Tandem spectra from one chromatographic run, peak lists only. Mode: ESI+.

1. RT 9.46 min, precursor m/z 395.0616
161.1264 30
328.6528 5
331.0454 20
337.0276 18
337.0639 28
337.1101 100
338.0888 27
338.7457 14
339.1013 12
342.7023 7
377.3273 18
393.2526 25

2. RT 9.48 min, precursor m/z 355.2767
156.1525 2
183.1379 9
223.0581 7
254.2754 2
338.3261 7
353.2378 7
353.2654 10
355.2809 100

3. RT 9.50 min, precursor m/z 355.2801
200.9037 3
217.0922 9
222.0431 3
279.2317 6
337.2007 5
355.2779 100

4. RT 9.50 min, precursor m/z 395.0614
80.9479 12
91.0299 15
123.0810 4
151.1245 14
184.1708 8
185.0050 4
227.1713 9
299.0350 10
317.1854 5
337.0616 7
337.1021 100
338.1008 13
371.1473 11
390.2179 4
393.1365 11
393.2664 8
393.3404 4

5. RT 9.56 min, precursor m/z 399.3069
163.0787 7
212.1292 8
233.0804 12
254.1209 3
261.0650 9
272.0218 10
337.0942 9
338.1126 8
338.9463 2
344.9847 4
397.2133 9
397.2694 4
397.2995 6
397.3829 6
399.3059 100

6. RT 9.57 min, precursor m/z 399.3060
192.1872 3
233.0811 9
320.1835 3
334.3068 3
337.0620 7
337.0962 12
338.0985 8
354.9773 16
399.3108 100

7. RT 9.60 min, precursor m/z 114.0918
113.0746 15
114.0674 20
114.0921 100

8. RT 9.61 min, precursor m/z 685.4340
227.0764 12
233.0075 10
307.3328 8
330.7042 4
338.1104 5
339.1037 10
339.1265 7
340.1114 14
341.1032 8
342.1638 5
348.2552 15
365.1293 17
366.1496 9
367.1443 11
368.1571 10
369.2144 4
370.1009 7
373.2015 9
400.2957 7
403.9516 4
420.0314 6
423.2528 6
496.2849 7
513.2672 5
520.4565 7
522.4527 7
569.2819 7
570.2375 9
625.3550 3
625.4040 11
640.7405 5
647.3438 14
665.3748 7
683.3936 7
683.4369 11
685.4251 100

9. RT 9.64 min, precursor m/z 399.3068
82.9451 42
330.9070 50
337.0412 49
337.1128 58
338.1102 100
341.1439 84
341.2083 76
352.9673 47
393.0939 49
397.2599 49

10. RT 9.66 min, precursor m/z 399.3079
209.8779 12
271.1807 13
281.1214 11
299.1455 9
337.0928 8
337.1170 21
340.1250 11
352.1793 4
359.0907 4
378.9957 11
397.2890 9
399.3095 100

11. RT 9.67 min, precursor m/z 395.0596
97.1019 11
109.1050 10
170.9937 6
225.1172 8
243.0871 6
286.1342 9
337.0376 9
337.1049 100
338.1087 9
359.2508 5
377.2918 10
377.3258 16
393.2973 9

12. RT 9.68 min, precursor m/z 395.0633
99.1240 16
195.1196 14
271.1216 14
283.0367 13
336.7430 5
337.1009 100
338.0370 14
338.1035 17
339.1153 19
347.1892 12
374.1931 19
377.3339 9
393.2536 13

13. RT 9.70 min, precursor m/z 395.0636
123.1191 14
142.9954 5
180.0430 3
198.0466 9
263.1604 8
336.9908 10
337.1042 100
337.2238 4
338.0896 12
338.1165 18
358.2015 4
377.3166 7
377.3519 14
391.1704 10
393.3048 13

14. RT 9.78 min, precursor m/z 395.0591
80.9532 6
91.0551 6
337.0262 14
337.0997 100
337.3469 2
338.1041 21
339.0908 14
356.1798 9
367.2045 4
377.3311 10
393.2536 5

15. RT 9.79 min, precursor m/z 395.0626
173.0769 27
195.1208 11
244.1054 15
331.6532 4
337.0008 14
337.0350 29
337.0952 100
337.7759 5
338.0499 16
338.0950 27
339.1177 26
344.9333 4
349.1820 14
377.3336 20
378.3310 12
393.1611 22
393.2465 14
393.3200 16

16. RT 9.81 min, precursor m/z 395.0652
90.9678 3
173.0029 9
179.0016 16
189.0600 12
225.0957 6
337.0963 100
338.1053 20
349.1803 6
377.3221 7

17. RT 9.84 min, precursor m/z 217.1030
80.9499 17
199.1322 12
217.1022 100

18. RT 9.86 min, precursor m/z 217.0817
80.9461 32
145.0781 20
151.0108 32
217.0793 100

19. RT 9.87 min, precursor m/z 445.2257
176.9970 7
203.0594 9
231.0365 6
233.0816 19
259.0247 37
260.0122 8
261.3151 3
287.1018 6
315.0671 10
316.1077 9
317.0129 3
333.0863 6
334.1224 12
389.1367 4
389.1721 34
390.7440 3
432.0649 7
443.2516 7
443.3283 23
445.2293 100

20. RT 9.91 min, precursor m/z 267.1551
180.1199 6
200.9891 10
223.1962 11
230.0717 5
232.0729 9
235.1277 6
249.0984 7
267.1544 100

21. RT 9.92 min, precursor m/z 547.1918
121.9949 5
181.0394 11
199.1231 7
205.0771 14
218.0805 3
233.0821 17
234.0741 9
241.0311 6
242.9207 9
269.9597 11
325.2751 10
337.1050 100
338.1072 18
339.1040 18
342.8672 6
344.8108 8
353.0614 4
365.0628 8
410.8277 10
411.0016 6
420.8929 8
465.8359 7
500.1298 7
503.1579 6
545.3220 9
545.3703 7

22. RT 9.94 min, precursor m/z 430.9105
90.9456 9
158.9663 20
201.1336 13
226.9127 26
226.9495 100
279.1579 27
291.0061 13
294.9486 8
298.8311 17
324.2708 16
362.9212 9
362.9387 16
366.0557 9
369.8208 13
370.8024 18

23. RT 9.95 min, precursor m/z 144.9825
84.9701 3
92.9441 4
98.9458 6
102.9516 5
103.9554 6
114.9602 5
115.9687 8
116.9685 17
117.9768 5
119.9607 6
121.9682 92
123.0049 5
123.9636 9
131.9455 7
131.9799 6
132.9690 20
133.9623 6
133.9826 5
134.9426 5
135.9725 13
136.9678 5
144.9802 100

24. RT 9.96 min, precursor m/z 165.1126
84.9611 37
102.9746 17
105.0131 13
115.9719 16
120.9848 12
124.1031 4
124.9549 16
125.0605 7
125.0873 16
125.9853 21
138.9945 21
143.9667 14
143.9925 35
149.0601 10
153.9158 8
158.9643 11
159.9554 15
159.9938 13
160.9610 12
161.9510 9
161.9770 17
162.0038 70
165.1114 100

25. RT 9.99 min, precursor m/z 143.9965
84.9567 9
99.9865 7
101.0783 37
102.9688 22
103.9272 22
103.9553 14
103.9928 24
105.0374 27
109.0575 20
114.9182 31
114.9602 32
116.9658 10
117.9790 66
120.9780 25
121.9288 23
121.9632 100
122.0191 31
127.9734 22
129.9603 22
131.9577 25
131.9768 31
132.9636 64
133.9773 43
134.9479 20
135.9559 16
136.0107 23
141.9603 29

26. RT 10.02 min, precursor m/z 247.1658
118.9856 13
121.0998 9
124.0843 100
125.0438 15
139.9657 8
148.0575 3
154.9898 11
156.8665 5
189.1106 27
194.9975 7
197.0061 15
201.0876 11
206.1447 17
215.0173 6
220.9088 7
224.9217 8
224.9424 10
226.9003 10
230.9686 9
238.0449 13
247.1622 80

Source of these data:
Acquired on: maXis
Method: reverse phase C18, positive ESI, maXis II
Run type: blank
Study: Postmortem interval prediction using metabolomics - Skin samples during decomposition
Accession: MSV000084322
